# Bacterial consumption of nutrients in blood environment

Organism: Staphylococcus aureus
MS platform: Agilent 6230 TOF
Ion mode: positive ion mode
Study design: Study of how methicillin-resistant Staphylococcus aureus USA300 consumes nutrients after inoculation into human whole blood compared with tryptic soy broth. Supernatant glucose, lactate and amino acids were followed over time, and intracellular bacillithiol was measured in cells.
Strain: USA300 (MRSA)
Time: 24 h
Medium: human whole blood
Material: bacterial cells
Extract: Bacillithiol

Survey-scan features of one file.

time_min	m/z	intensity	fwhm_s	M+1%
3.12	101.071	1.9e6	103	-
3.12	148.099	9.0e4	100	-
3.12	132.102	5.7e4	99	-
3.14	106.087	1.2e5	106	-
3.17	454.298	7.7e4	11	27
3.21	303.089	5.9e4	66	-
3.24	146.028	1.8e5	14	-
3.26	245.046	9.6e4	66	8
3.26	206.051	9.4e4	29	11
3.34	121.116	6.1e4	11	-
3.36	258.221	2.0e5	10	17
3.36	185.131	1.6e5	10	11
3.36	314.289	6.9e4	9	22
3.52	259.109	6.6e4	18	11
3.87	383.151	2.9e5	175	-
3.89	124.086	8.4e4	88	-
3.99	349.059	1.6e5	76	-
4.06	406.137	4.5e5	13	16
4.06	384.156	2.0e5	40	17
4.06	422.111	1.8e5	13	16
4.06	424.350	5.5e4	102	31
4.09	400.345	9.7e4	101	28
4.14	426.362	1.4e5	111	-
4.14	782.570	7.1e4	32	48
4.17	194.051	6.2e4	11	-
4.36	148.044	3.7e5	23	7
4.36	189.071	8.5e4	23	12
4.44	130.160	4.9e6	124	-
4.44	239.228	5.4e4	53	-
4.52	77.078	7.2e4	129	-
4.54	131.163	4.6e5	126	-
4.54	171.187	2.1e5	124	-
4.54	188.203	7.3e4	121	-
4.59	475.330	2.1e5	10	31
4.61	367.242	3.1e5	176	27
4.62	79.990	3.9e5	100	-
4.62	138.035	9.7e4	98	-
4.62	758.571	6.8e4	35	47
4.67	97.005	2.5e5	97	-
4.71	180.102	1.9e5	92	-
4.71	173.081	1.2e5	74	-
4.76	121.016	8.0e4	106	-
4.77	516.248	6.9e4	39	43
4.79	134.028	8.9e5	17	6
4.79	175.056	2.6e5	17	9
4.79	192.073	9.5e4	17	-
4.81	553.374	6.1e4	68	-
4.82	268.108	7.8e5	12	14
4.82	537.398	1.3e5	46	36
4.89	163.086	3.9e5	90	-
4.91	76.076	1.7e6	119	-
4.91	123.062	1.7e5	91	-
4.94	105.042	3.0e6	89	-
4.94	64.016	1.8e6	91	-
4.94	81.031	1.0e6	89	-
4.94	146.070	2.7e5	91	-
4.94	144.983	7.4e4	94	-
4.96	122.058	2.7e6	89	-
4.99	215.069	6.5e4	13	12
5.01	190.017	1.6e5	12	9
5.01	174.041	1.5e5	12	-
5.01	152.062	1.0e5	13	-
5.02	139.074	6.1e5	88	-
5.04	106.045	1.6e5	90	-
5.09	426.362	1.3e5	7	28
5.14	400.346	9.0e4	9	26
5.17	285.105	5.8e4	14	20
5.19	424.107	7.6e4	10	20
5.25	265.090	1.3e5	8	12
5.29	205.100	6.5e5	10	25
5.29	246.127	9.3e4	11	-
5.29	243.057	7.9e4	7	15
5.30	166.088	3.3e6	12	11
5.30	134.046	1.9e6	10	5
5.30	207.116	7.4e5	13	14
5.30	175.073	4.6e5	9	-
5.30	224.131	3.3e5	13	14
5.30	192.089	2.4e5	8	10
5.30	120.082	2.0e5	12	-
5.30	88.039	8.6e4	9	-
5.32	74.024	8.0e4	9	-
5.34	188.073	3.0e5	13	-
5.37	247.148	1.5e7	13	18
5.39	493.286	3.1e6	5	33
5.39	182.084	7.6e5	13	11
5.39	60.078	2.0e5	10	4
5.39	223.111	1.7e5	14	-
5.39	269.129	1.3e5	7	18
5.39	306.197	1.1e5	22	-
5.39	240.127	7.2e4	13	16
5.42	186.224	7.0e4	11	14
5.44	308.096	3.1e6	6	14
5.44	615.179	5.5e5	6	26
5.44	637.160	2.1e5	6	26
5.47	150.060	1.9e6	5	7
5.47	330.078	4.0e5	10	13
5.47	252.112	2.2e5	9	12
5.47	191.087	2.1e5	5	-
5.47	346.052	1.6e5	6	14
5.47	133.032	5.7e4	5	-
